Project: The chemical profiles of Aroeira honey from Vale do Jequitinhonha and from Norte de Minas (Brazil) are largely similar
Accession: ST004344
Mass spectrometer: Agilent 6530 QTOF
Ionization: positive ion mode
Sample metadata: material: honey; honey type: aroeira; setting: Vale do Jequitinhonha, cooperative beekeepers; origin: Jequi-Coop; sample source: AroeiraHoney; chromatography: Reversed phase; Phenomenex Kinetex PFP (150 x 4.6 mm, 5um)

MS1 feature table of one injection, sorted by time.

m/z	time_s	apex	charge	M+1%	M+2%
217.097	560	2.0e3	-	-	-
334.112	560	1.8e3	-	-	-
111.044	560	1.8e3	-	-	-
331.129	560	1.5e3	-	-	-
389.179	560	1.3e3	-	-	-
249.024	561	4.1e3	-	-	-
381.114	561	3.1e3	1	32	21
147.982	561	3.0e3	-	-	-
303.096	561	1.8e3	-	-	-
217.101	561	1.7e3	-	-	-
349.180	561	1.4e3	-	-	-
164.984	561	1.3e3	-	-	-
399.121	561	1.1e3	-	-	-
153.028	561	3.1e3	-	-	-
427.038	561	2.9e3	-	-	-
623.045	561	2.3e3	-	-	-
172.059	561	1.8e3	-	-	-
163.977	561	1.7e3	-	-	-
275.141	561	1.6e3	-	-	-
405.122	561	1.5e3	-	-	-
430.148	561	1.5e3	-	-	-
439.160	561	1.5e3	-	-	-
358.153	561	1.4e3	-	-	-
237.114	561	1.4e3	-	-	-
327.054	561	1.4e3	-	-	-
629.060	561	1.4e3	-	-	-
177.994	561	1.4e3	-	-	-
309.019	561	1.3e3	-	-	-
191.001	562	4.6e3	-	-	-
421.021	562	4.0e3	1	26	-
385.051	562	3.3e3	-	-	-
395.073	562	2.9e3	-	-	-
204.009	562	2.4e3	-	-	-
286.201	562	2.3e3	-	-	-
275.995	562	2.0e3	-	-	-
365.105	562	1.7e3	-	-	-
383.062	562	1.6e3	-	-	-
587.073	562	1.5e3	-	-	-
105.043	562	1.5e3	-	-	-
279.017	562	1.5e3	-	-	-
260.024	562	1.3e3	-	-	-
346.090	562	1.3e3	-	-	-
483.145	562	1.2e3	-	-	-
359.132	562	4.6e3	-	-	-
251.014	562	3.8e3	-	-	-
123.044	562	2.4e3	-	-	-
244.045	562	2.1e3	-	-	-
410.187	562	2.0e3	-	-	-
250.026	562	1.5e3	-	-	-
351.132	563	2.7e3	-	-	-
371.166	563	2.5e3	-	-	-
360.134	563	1.9e3	-	-	-
175.007	563	1.5e3	-	-	-
450.231	563	1.3e3	-	-	-
263.124	563	1.2e3	-	-	-
265.100	563	1.2e3	-	-	-
463.170	563	2.2e3	-	-	-
132.045	563	1.3e3	-	-	-
151.075	563	1.3e3	-	-	-
160.075	563	1.2e3	-	-	-
373.182	564	4.4e3	1	26	-
343.133	564	1.4e3	-	-	-
388.254	564	2.4e3	-	-	-
279.158	564	1.3e3	-	-	-
371.227	565	4.1e3	-	-	-
161.059	565	1.6e3	-	-	-
216.125	565	1.3e3	-	-	-
289.127	565	1.1e3	-	-	-
399.124	565	1.6e3	-	-	-
141.036	565	1.3e3	-	-	-
183.092	566	2.7e3	-	-	-
113.962	566	2.5e3	-	-	-
315.153	566	2.0e3	-	-	-
347.086	566	1.5e3	-	-	-
329.113	566	1.4e3	-	-	-
174.055	566	1.3e3	-	-	-
345.210	566	1.1e3	-	-	-
183.090	566	3.0e3	-	-	-
114.091	566	1.5e3	-	-	-
339.085	566	1.1e3	-	-	-
270.086	567	2.9e3	-	-	-
348.127	567	1.2e3	-	-	-
485.161	567	1.1e3	-	-	-
215.125	568	5.2e3	-	-	-
269.129	568	3.8e3	1	29	-
253.133	568	1.6e3	-	-	-
332.130	568	1.2e3	-	-	-
257.129	568	1.2e3	-	-	-
185.106	568	4.3e3	-	-	-
331.127	568	2.4e3	-	-	-
943.989	568	1.2e3	-	-	-
138.963	568	1.1e3	-	-	-
166.086	569	1.9e3	-	-	-
148.039	569	1.8e3	-	-	-
267.061	569	1.6e3	-	-	-
411.158	569	1.5e3	-	-	-
134.940	569	1.3e3	-	-	-
267.120	569	2.2e3	-	-	-
158.059	569	1.8e3	-	-	-
105.033	569	1.5e3	-	-	-
407.186	570	3.1e3	-	-	-
207.137	570	1.4e3	-	-	-
425.155	570	1.4e3	-	-	-
239.082	570	1.2e3	-	-	-
149.093	570	1.2e3	-	-	-
186.108	570	1.2e3	-	-	-
373.153	570	1.5e3	-	-	-
441.801	570	1.5e3	-	-	-
297.241	571	1.5e3	-	-	-
261.124	571	1.4e3	-	-	-
274.116	571	4.0e3	-	-	-
188.070	571	3.4e3	1	20	-
245.132	571	1.4e3	-	-	-
313.122	571	1.4e3	-	-	-
160.075	571	1.2e3	-	-	-
331.130	572	3.8e3	-	-	-
275.121	572	1.7e3	-	-	-
329.174	572	1.2e3	-	-	-
473.190	572	4.7e3	1	30	-
337.088	572	3.8e3	1	26	-
352.109	572	2.2e3	-	-	-
311.112	572	2.1e3	-	-	-
476.180	572	1.7e3	1	41	-
128.070	573	3.3e3	-	-	-
217.100	573	1.2e3	-	-	-
120.044	573	2.5e3	-	-	-
123.079	573	2.0e3	-	-	-
136.075	573	1.6e3	-	-	-
109.065	574	5.4e3	-	-	-
152.070	574	5.3e3	-	-	-
243.112	574	1.9e3	-	-	-
285.122	574	1.3e3	-	-	-
233.128	574	1.3e3	-	-	-
162.054	574	2.4e3	-	-	-
348.133	574	2.4e3	-	-	-
393.296	574	2.1e3	-	-	-
267.061	574	1.9e3	-	-	-
244.940	574	1.9e3	-	-	-
172.038	574	1.7e3	-	-	-
321.093	574	1.4e3	-	-	-
116.048	575	2.1e3	-	-	-
305.154	575	1.8e3	-	-	-
349.138	575	1.7e3	-	-	-
265.132	576	1.9e3	-	-	-
313.117	576	1.5e3	-	-	-
265.025	576	1.2e3	-	-	-
201.120	576	1.1e3	-	-	-
159.089	576	2.3e3	-	-	-
143.071	576	1.1e3	-	-	-
173.105	577	3.5e3	-	-	-
394.139	577	2.6e3	-	-	-
273.124	577	1.5e3	-	-	-
141.956	577	1.3e3	-	-	-
200.106	577	1.3e3	-	-	-
215.081	577	1.3e3	-	-	-
132.042	577	1.2e3	-	-	-
132.080	577	1.1e3	-	-	-
361.128	577	2.0e3	-	-	-
230.012	577	1.7e3	-	-	-
324.129	577	1.2e3	-	-	-
283.162	577	1.2e3	-	-	-
118.064	577	1.1e3	-	-	-
259.113	577	1.1e3	-	-	-
360.135	578	3.6e3	-	-	-
319.171	578	2.9e3	-	-	-
260.090	578	2.3e3	-	-	-
128.048	578	1.7e3	-	-	-
249.109	578	1.5e3	-	-	-
369.152	578	1.5e3	-	-	-
149.060	578	1.4e3	-	-	-
258.110	578	1.4e3	-	-	-
335.101	578	1.2e3	-	-	-
289.161	578	4.6e3	-	-	-
409.180	578	2.4e3	1	35	-
285.120	578	1.6e3	-	-	-
369.142	578	1.1e3	-	-	-
302.121	579	5.0e3	-	-	-
350.116	579	1.6e3	-	-	-
152.981	579	1.2e3	-	-	-
350.110	579	1.7e3	-	-	-
425.191	579	1.6e3	-	-	-
307.113	579	1.3e3	-	-	-
139.075	579	1.3e3	-	-	-
267.155	579	1.2e3	-	-	-
214.179	579	1.1e3	-	-	-
302.141	580	3.6e3	-	-	-
381.142	580	2.3e3	-	-	-
166.086	580	2.3e3	-	-	-
276.178	580	1.8e3	-	-	-
311.114	580	1.5e3	-	-	-
201.123	580	1.2e3	-	-	-
161.065	580	1.7e3	-	-	-
158.095	580	1.6e3	-	-	-
267.112	581	5.4e3	1	19	-
334.221	581	4.0e3	-	-	-
273.093	581	1.4e3	-	-	-
389.179	581	1.2e3	-	-	-
194.116	581	1.1e3	-	-	-
120.080	581	3.1e3	-	-	-
217.105	581	1.3e3	-	-	-
